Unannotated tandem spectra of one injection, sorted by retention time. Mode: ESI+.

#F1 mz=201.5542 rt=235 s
S >40% | 141.0029, 159.0129, 168.0195, 188.9715, 190.9514
M 10-40% | 91.0570, 131.9961, 140.0154, 151.0102, 158.9565, 167.0294, 170.0303, 171.0209, 172.9471, 176.0383, 179.0417, 180.0261, 190.0471, 191.9516, 192.9477, 199.0514
W <10% | 75.0444, 144.0637, 149.0213, 150.0241, 155.1100, 174.9134, 175.0484, 188.1713

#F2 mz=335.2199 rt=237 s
S >40% | 335.2237
M 10-40% | 81.0650, 84.0824, 85.0991, 87.0432, 98.0669, 102.0908, 104.0186, 109.0986, 119.0974, 129.1058, 138.0441, 139.0047, 145.0525, 165.1077, 177.1250, 181.0823, 228.1494, 294.9115, 300.9415, 307.0887, 333.2024
W <10% | 123.1172, 137.0205, 161.0307, 162.0810, 194.0856, 197.0124, 197.9639, 198.8644, 204.9832, 213.0904, 244.0014, 265.1037, 290.1595, 297.9799

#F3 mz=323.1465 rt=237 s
S >40% | 323.1482
M 10-40% | 130.9841, 297.0378, 315.0443
W <10% | 80.9476, 109.0282, 113.0592, 114.9515, 123.0418, 127.0103, 145.0477, 188.9706, 206.9842, 222.1189, 227.0990, 228.1396, 237.1221, 241.0558, 246.9633, 251.1251, 252.1282, 261.1040, 261.1513, 263.0491, 274.1412, 277.0811, 279.0235, 279.1052, 281.0076, 289.1906, 292.9686, 298.0328, 316.0399, 316.1817, 317.0370, 321.2379

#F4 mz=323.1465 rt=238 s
S >40% | 323.1471
M 10-40% | 130.9847, 148.9968, 279.0259, 280.9961, 297.0333, 299.0134, 315.0417, 316.0490
W <10% | 84.0794, 92.9004, 109.0991, 114.9537, 116.9490, 136.9696, 137.0524, 140.0644, 145.0516, 150.9784, 188.9703, 215.9848, 224.9905, 232.0522, 237.1649, 245.1588, 246.9589, 248.9990, 251.1358, 262.9975, 263.0613, 264.9646, 266.1874, 298.0341, 313.0191, 321.1442, 321.2058

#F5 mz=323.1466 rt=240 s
S >40% | 323.1472
M 10-40% | 297.0302
W <10% | 82.9428, 95.0816, 97.0627, 114.9512, 145.0532, 148.9971, 158.9770, 178.9595, 193.0861, 202.0670, 205.1167, 209.0759, 224.9925, 235.1460, 244.0332, 251.1214, 257.1456, 262.9932, 263.1960, 266.0217, 266.9958, 279.0215, 279.0510, 285.0069, 287.0117, 299.0085, 306.2092, 306.9237, 312.9668, 313.1294, 315.0442, 316.0443, 321.1723, 321.2031

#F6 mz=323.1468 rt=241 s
S >40% | 323.1472
M 10-40% | 315.0416
W <10% | 107.0861, 130.9848, 132.9641, 148.9924, 174.9180, 175.1081, 178.9642, 197.0758, 222.9375, 248.0426, 250.9619, 251.1262, 252.1277, 252.9718, 259.8499, 263.0559, 267.0012, 268.9757, 269.0016, 278.9834, 279.0136, 279.1514, 281.0148, 283.0259, 285.0110, 286.0055, 287.0123, 289.0196, 297.0305, 299.0085, 303.0181, 305.0370, 316.0443, 321.1622

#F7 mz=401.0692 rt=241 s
S >40% | 401.0717
M 10-40% | 121.0635, 139.0098, 205.0012, 315.0418
W <10% | 85.0709, 97.0276, 97.0654, 116.9560, 123.0808, 140.0692, 143.0147, 145.1036, 148.0018, 148.0551, 148.0905, 157.9891, 161.0205, 162.0910, 163.0010, 175.0195, 179.0645, 183.1037, 190.0387, 193.0749, 197.0135, 220.0249, 253.1218, 265.1054, 267.1197, 281.0366, 295.0394, 298.9012, 310.1023, 376.9964, 397.0456

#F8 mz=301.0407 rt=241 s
S >40% | 266.9968, 268.9836, 285.0072
M 10-40% | 84.9608, 91.0614, 113.0601, 127.0015, 178.9642, 206.9977, 222.9332, 250.9710, 252.9631, 268.0012, 270.9697, 278.9746, 283.0350, 286.0186
W <10% | 89.0416, 95.0439, 124.0531, 124.1191, 133.0152, 136.0641, 152.0603, 162.9348, 173.1401, 185.1456, 188.9715, 192.9801, 193.1034, 209.9498, 214.9868, 217.1580, 219.0636, 226.0104, 267.9693

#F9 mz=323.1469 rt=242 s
S >40% | 266.9984, 297.0322, 315.0436, 323.1491
M 10-40% | 86.0955, 97.0300, 99.0457, 111.0815, 114.9497, 115.9557, 128.0785, 130.9837, 132.9637, 148.9929, 174.0411, 187.0570, 188.9681, 205.0057, 224.0992, 224.9924, 246.9568, 250.9721, 263.0549, 263.9893, 264.9864, 268.9766, 269.9855, 279.0218, 285.0116, 287.0292, 298.0283, 316.0555, 321.1927
W <10% | 81.0311, 251.1247, 262.1143

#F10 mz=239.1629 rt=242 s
S >40% | 191.0000, 207.0310, 239.1650
M 10-40% | 84.0520, 89.0614, 99.1156, 123.0436, 123.0790, 133.0160, 159.1181, 162.9710, 165.9921, 172.0706, 181.1216, 183.0782, 190.0502, 209.0101, 209.1191, 211.1436, 223.0621, 225.0406, 226.0486, 227.0319
W <10% | 84.0822, 125.0216, 127.0050, 160.9564, 180.0716, 188.9742, 193.0758, 197.0220, 200.9312, 208.0308, 210.0121, 221.1234, 223.1710

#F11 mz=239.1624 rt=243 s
S >40% | 239.1600
M 10-40% | 191.0030, 207.0360, 223.0689, 225.0432
W <10% | 81.0686, 83.0278, 104.9871, 107.0867, 113.0581, 118.8463, 126.9686, 133.0130, 136.0840, 145.0257, 148.9944, 158.0243, 163.9713, 167.0284, 179.0833, 186.9694, 197.0122, 204.9995, 206.9989, 207.1139, 209.0466, 210.0088, 213.0012, 220.1099, 221.1902, 223.0130, 224.8613, 224.9476, 228.0645, 230.9323, 237.1073

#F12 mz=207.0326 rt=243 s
S >40% | 191.0031, 207.0342
M 10-40% | 192.0020
W <10% | 107.0600, 116.0021, 116.0289, 116.9840, 122.0643, 123.0360, 130.9789, 132.9995, 134.9917, 137.0093, 139.0102, 143.0352, 146.0637, 147.1040, 150.1007, 151.0234, 152.9303, 162.9708, 165.0419, 165.9105, 166.9838, 169.0354, 174.9747, 175.9737, 178.9616, 180.9842, 183.0008, 188.9746, 189.0253, 192.9911, 195.9979, 196.9637, 198.9677

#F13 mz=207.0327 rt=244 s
S >40% | 191.0007, 207.0340
M 10-40% | 84.9601, 118.9991, 125.9864, 129.0295, 164.9884, 178.9643, 180.9763, 189.0229, 192.0012
W <10% | 98.9865, 110.9205, 114.0327, 118.0626, 120.9784, 133.0148, 135.0417, 139.0090, 140.0223, 153.0358, 162.0013, 162.9352, 162.9684, 164.1066, 165.9850, 166.9792, 171.0161, 173.0465, 175.9798, 176.1063, 179.9621, 180.9386, 188.9528, 192.9991, 195.0003

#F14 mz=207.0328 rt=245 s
S >40% | 191.0002, 207.0333
M 10-40% | 84.9574, 151.0212, 162.9686, 165.9863, 178.9660, 192.0030, 192.9988
W <10% | 106.0276, 114.9519, 115.0024, 117.9829, 120.0539, 125.9867, 133.1001, 134.0126, 136.0253, 143.9890, 146.0491, 158.0255, 160.9548, 160.9870, 163.0032, 164.9862, 169.0109, 175.9762, 177.0105, 179.1507, 179.9706, 185.9649, 188.9883, 189.0856, 192.9787, 196.9746, 196.9949

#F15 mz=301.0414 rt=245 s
S >40% | 266.9999, 268.9797, 285.0103
M 10-40% | 178.9643, 180.9620, 250.9674, 267.9935, 278.9756, 283.0333, 286.0079, 287.0099
W <10% | 137.0979, 146.0534, 179.0028, 179.9640, 189.0696, 192.9808, 193.9802, 194.9585, 196.9845, 205.0163, 206.9972, 208.0019, 210.9930, 222.9359, 224.9344, 225.0056, 229.0000, 230.9812, 240.9504, 251.9675, 252.9727, 270.9740, 284.0295, 284.9547, 285.0517

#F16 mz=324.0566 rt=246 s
S >40% | 267.0004, 285.0099
M 10-40% | 130.9848, 222.9367, 250.9682, 268.9792, 278.9742, 279.0226, 286.0083, 287.0170, 315.0366
W <10% | 85.0746, 114.9521, 124.1208, 177.0758, 178.9650, 179.9646, 181.1172, 192.9795, 207.0002, 228.9990, 240.9430, 248.9886, 251.9691, 252.9640, 257.0586, 263.0011, 265.0303, 268.0079, 269.9793, 272.0638, 283.0391, 297.0347, 299.0341, 303.0259, 316.0392

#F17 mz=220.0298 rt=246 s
S >40% | 191.0015, 207.0332, 209.0109
M 10-40% | 164.9847
W <10% | 75.0247, 75.9752, 115.0043, 118.9983, 132.9250, 133.0133, 137.0078, 137.1003, 145.0513, 147.0301, 151.0256, 156.9409, 158.9767, 160.9596, 162.9694, 169.0345, 175.9753, 176.9868, 178.9643, 179.0051, 180.9822, 189.0228, 190.9550, 191.9970, 192.9781, 194.9928, 196.9760, 197.0223, 198.9909, 206.9519, 208.9477, 209.9476

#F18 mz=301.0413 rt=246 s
S >40% | 178.9642, 250.9673, 266.9986, 268.9818, 285.0108
M 10-40% | 196.9761, 206.9957, 222.9337, 240.9503, 251.9657, 267.9989, 270.9730, 278.9752, 283.0363, 286.0089, 287.0088
W <10% | 98.0017, 112.0383, 143.0912, 145.0183, 180.9926, 190.0522, 192.9800, 193.9742, 207.9977, 209.9844, 216.9850, 223.9343, 224.9310, 225.0449, 241.9464, 242.0657, 269.9807, 279.9975, 284.0393, 299.0733

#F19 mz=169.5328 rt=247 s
S >40% | 109.0657, 158.0251
M 10-40% | 79.0516, 81.0744, 96.0861, 99.9870, 107.9584, 111.0445, 111.0797, 121.0192, 123.0807, 127.0076, 127.0795, 128.1108, 140.0157, 151.0253, 151.0576, 161.0088, 167.0266, 167.0578
W <10% | 129.9334, 133.0121, 152.1112, 159.0066

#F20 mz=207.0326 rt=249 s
S >40% | 191.0018, 207.0337
M 10-40% | 84.9587, 125.9868, 164.9847, 192.0030, 196.9737
W <10% | 85.0634, 102.9688, 115.0050, 116.9470, 118.9946, 128.8787, 129.9548, 133.0115, 137.0111, 138.0875, 140.0141, 143.0842, 143.9984, 145.0360, 147.0282, 147.9409, 151.0248, 160.9927, 163.0052, 175.0897, 175.9811, 176.9850, 188.9746, 190.0226, 190.9519, 191.0310, 192.9968, 203.2332

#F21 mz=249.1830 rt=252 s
S >40% | 249.1834
W <10% | 95.0243, 97.0054, 99.0443, 107.0868, 111.0430, 114.0891, 123.0767, 125.1060, 129.0994, 129.9941, 133.0329, 133.0974, 135.0759, 139.0750, 143.0029, 143.0542, 154.9984, 168.9492, 176.1403, 179.0705, 180.0554, 186.0077, 186.1069, 189.0377, 190.0405, 193.1038, 197.1316, 204.9662, 207.0484, 211.0879, 225.0151, 227.0447, 228.8408, 238.9469, 240.1272

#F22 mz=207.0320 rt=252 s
S >40% | 191.0020, 207.0316
M 10-40% | 118.9984, 125.9826, 160.9505, 192.0013, 192.9973, 196.9755
W <10% | 84.9582, 97.0301, 98.9859, 111.0796, 117.0146, 120.0854, 120.9897, 123.0081, 127.8989, 151.0265, 153.1070, 161.9533, 162.0017, 162.9698, 164.9975, 166.9093, 175.0952, 180.9760, 181.9732, 192.9814

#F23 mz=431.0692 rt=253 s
S >40% | 326.9680, 344.9773, 415.0401
M 10-40% | 91.0555, 147.0654, 296.9163, 328.9643, 345.9805, 346.9783, 416.0364, 417.0310
W <10% | 83.0496, 109.0999, 114.9536, 123.0421, 131.0376, 139.0071, 145.0381, 148.0685, 149.0393, 170.0916, 190.9989, 225.0418, 227.0195, 247.0713, 283.1167, 283.1494, 299.0362, 314.9301, 327.9639, 331.6766, 336.0606, 369.1729, 411.1426, 414.9797, 429.1806

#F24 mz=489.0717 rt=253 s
S >40% | 489.0740
W <10% | 80.0037, 96.9231, 99.0281, 99.0863, 101.0643, 113.0603, 114.0600, 130.0630, 139.0055, 150.9394, 181.0770, 189.0460, 209.0867, 210.0193, 214.0311, 219.1246, 227.0222, 231.0614, 237.1147, 249.1148, 324.9796, 326.9676, 333.3654, 352.1099, 357.1398, 373.1071, 392.1071, 407.1155, 417.0367, 423.0760, 425.8929, 469.0062, 486.1136, 486.1500, 487.1348

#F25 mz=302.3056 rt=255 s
S >40% | 302.3024
M 10-40% | 106.0852, 215.0263, 282.2487, 285.0122
W <10% | 81.0684, 91.0526, 100.0854, 117.0019, 119.0686, 123.0764, 125.0974, 135.0780, 135.1198, 137.0709, 145.0515, 158.0133, 161.0734, 162.1066, 171.0319, 179.0301, 191.0016, 196.1844, 211.0862, 217.8143, 226.9271, 237.9203, 238.0898, 244.9326, 251.1240, 269.9739, 288.0103

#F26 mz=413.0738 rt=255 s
S >40% | 413.0737
W <10% | 85.0685, 120.0844, 121.0630, 122.9771, 123.0413, 123.1210, 131.0517, 138.0881, 139.0732, 140.9508, 151.0228, 152.0429, 156.0603, 182.0308, 183.0660, 208.0990, 219.1121, 223.0924, 228.9465, 243.1445, 247.1730, 268.9979, 274.0161, 274.8476, 297.0395, 299.8948, 305.1750, 334.1538, 346.1712, 353.2009, 369.0198, 391.7053, 407.9463, 411.0923, 411.2135

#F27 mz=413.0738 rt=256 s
S >40% | 413.0746
W <10% | 97.0637, 100.1095, 109.1039, 112.9911, 113.0565, 119.0861, 127.0470, 137.0571, 139.0068, 140.0441, 193.0789, 197.0848, 207.0934, 209.0761, 215.0801, 216.1207, 223.0883, 225.0744, 237.1165, 272.1188, 282.0064, 288.0366, 295.0673, 308.0594, 322.0180, 333.6567, 341.1904, 353.0346, 353.1960, 363.2936, 369.2090, 411.0963, 411.1602, 411.1941, 411.2354

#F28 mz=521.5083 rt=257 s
S >40% | 442.4849, 451.4835, 498.4943
M 10-40% | 98.9140, 104.0286, 108.0544, 112.9908, 119.0860, 138.0528, 139.0035, 145.0546, 158.9942, 193.0838, 202.1128, 230.9296, 237.0159, 253.1336, 265.1895, 301.0977, 309.8727, 312.1463, 330.7051, 359.2289, 371.0573, 385.0737, 391.0071, 395.9796, 408.6799, 417.0458, 424.4720, 444.9905, 447.4641, 451.9926, 496.9511, 507.5017, 518.2550

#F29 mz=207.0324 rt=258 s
S >40% | 190.9996, 207.0329
M 10-40% | 136.0463, 165.0778, 169.0338, 189.0204, 192.9983
W <10% | 84.9604, 125.9824, 132.9232, 132.9616, 137.0984, 144.0814, 145.0134, 146.0544, 151.0257, 160.9512, 162.9687, 164.9674, 165.0071, 166.9990, 170.0350, 171.9277, 172.9919, 178.9861, 179.9640, 181.9404, 184.0500, 191.1176, 191.9908, 194.0011, 198.9779

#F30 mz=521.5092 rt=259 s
S >40% | 498.4938, 507.5047
M 10-40% | 99.0821, 137.0009, 143.0715, 149.0929, 153.0914, 157.0207, 169.0152, 178.0921, 200.2001, 202.1071, 221.1278, 227.9256, 229.9217, 237.1128, 237.1484, 244.1661, 251.0684, 267.1860, 283.0637, 286.0164, 292.1131, 293.1005, 332.0851, 354.9755, 367.6833, 374.4534, 388.0330, 395.4747, 395.9799, 433.1706, 442.4827, 451.4886, 500.9205, 519.2518

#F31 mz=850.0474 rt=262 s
S >40% | 808.0017
M 10-40% | 212.9157, 228.9092, 247.9281, 299.9271, 526.2640, 675.9789, 676.9868, 809.0016, 850.0500
W <10% | 114.9143, 141.0511, 189.0560, 191.9592, 207.9264, 236.0579, 236.9571, 255.1183, 275.2711, 280.9663, 305.8692, 315.9357, 324.9449, 403.3522, 404.9471, 451.9452, 459.1986, 462.3694, 463.4887, 492.5655, 533.0856, 563.9647, 605.5707, 628.1707, 635.9770, 655.9826

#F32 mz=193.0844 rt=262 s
S >40% | 125.9664, 131.9807, 132.9223, 135.0415, 150.9412, 152.0438, 153.0945, 168.0735, 189.0713, 193.0826
M 10-40% | 99.0439, 112.9917, 139.0077, 172.9907

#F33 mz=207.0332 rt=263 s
S >40% | 191.0025, 207.0328
M 10-40% | 84.9618, 153.0171, 158.0251
W <10% | 116.9662, 121.1003, 125.9873, 139.0048, 148.9128, 162.9677, 165.1130, 167.0121, 176.8605, 177.9813, 182.9785, 189.0880, 190.0266, 196.9609

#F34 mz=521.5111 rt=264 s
S >40% | 498.4935
M 10-40% | 99.0530, 101.0587, 102.0701, 123.0418, 128.1426, 137.0551, 139.0036, 140.0675, 147.0649, 150.9656, 151.0301, 153.1360, 166.0867, 168.9792, 170.9732, 203.1314, 213.0456, 218.0653, 228.9202, 229.9178, 280.1176, 302.9278, 311.1302, 323.1884, 326.1013, 331.1700, 355.9703, 381.2319, 392.4046, 395.4807, 442.4886, 451.4819, 489.3050, 507.4982, 508.0157

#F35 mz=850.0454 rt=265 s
S >40% | 808.0000
M 10-40% | 123.0415, 227.9282, 228.9079, 809.0159
W <10% | 97.0317, 136.0751, 164.9562, 214.9163, 232.9306, 237.9408, 244.9311, 245.9323, 248.9149, 250.9181, 255.9845, 267.1618, 269.0128, 299.9301, 317.9457, 385.1853, 425.1980, 465.2177, 489.0744, 491.0784, 527.8425, 543.9596, 561.9927, 609.9868, 617.8575, 635.9656, 675.9850, 695.9838, 731.7393, 808.9928, 847.3998

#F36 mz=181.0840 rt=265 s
S >40% | 140.0128, 158.0255, 167.0305
M 10-40% | 75.0261, 97.9683, 105.0678, 113.9641, 123.0787, 130.9832, 138.0676, 138.0901, 148.9956, 149.0191, 149.0449, 149.9958, 150.0128, 152.1044, 159.0286, 159.9693, 164.0747, 168.0287, 168.0430
W <10% | 84.9584, 95.0834, 133.0152, 135.0551, 147.0706, 151.0050, 151.0240, 153.1153, 174.0180, 174.9167, 179.0006

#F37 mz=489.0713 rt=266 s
S >40% | 489.0704
W <10% | 97.0653, 109.0611, 115.0984, 119.0866, 120.0797, 123.0387, 123.0805, 125.0543, 136.0475, 137.0576, 139.0042, 143.1054, 169.0287, 178.0752, 207.1028, 214.1366, 263.0556, 263.1227, 268.1211, 271.1079, 325.9306, 327.0277, 328.9475, 340.1621, 378.1059, 389.1563, 391.9939, 420.9694, 433.8659, 444.2346, 454.9011, 463.2552, 486.1073, 486.1500, 487.1028

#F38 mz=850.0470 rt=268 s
S >40% | 808.0062
M 10-40% | 227.9218, 245.9356, 809.0015, 850.0550
W <10% | 87.0984, 145.9608, 146.9999, 163.0850, 171.9972, 175.9908, 183.0987, 224.1410, 228.9126, 229.9192, 235.1120, 241.9575, 246.9226, 247.9373, 253.1032, 253.1632, 254.9634, 292.1703, 319.9309, 398.9603, 439.4615, 505.3201, 531.2244, 543.9714, 563.9712, 655.9700, 675.9767, 676.9911, 695.9840, 807.9333, 814.0149

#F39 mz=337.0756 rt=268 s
S >40% | 337.0751
W <10% | 75.0256, 114.9513, 133.0123, 178.0214, 186.0292, 187.0283, 188.0291, 188.9705, 191.0010, 191.9984, 195.0356, 196.0311, 207.0334, 209.0303, 223.0628, 224.0394, 224.0650, 225.0445, 225.0566, 226.0616, 227.0416, 248.9364, 248.9886, 262.9895, 264.9726, 265.0200, 266.9984, 281.0541, 283.0339, 284.0511, 299.0606, 300.0651, 301.0646, 335.0718, 335.2166

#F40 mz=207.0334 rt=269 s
S >40% | 191.0011, 207.0330
M 10-40% | 192.0022
W <10% | 75.0246, 115.0021, 118.9969, 132.0063, 133.0136, 134.0155, 135.0279, 137.0074, 151.0256, 158.9741, 160.9546, 161.9532, 162.9505, 162.9700, 163.9720, 164.9837, 169.0320, 175.9763, 176.9843, 177.9823, 178.9647, 178.9996, 180.9814, 182.9548, 188.9823, 189.0219, 192.9990, 194.0141, 194.9998, 195.0377, 196.0354, 196.9744, 198.9901

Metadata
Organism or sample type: Paraeggerthella hongkongensis
Mass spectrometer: maXis
Preparation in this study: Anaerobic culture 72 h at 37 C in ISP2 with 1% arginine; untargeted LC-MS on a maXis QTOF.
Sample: time: 72 h; medium: ISP2 with 1% arginine; method: maXis; strain: RC22A; setting: anaerobic, 37 C
Project: UCSF E lenta cultures of 30 isolates
Keywords: culture
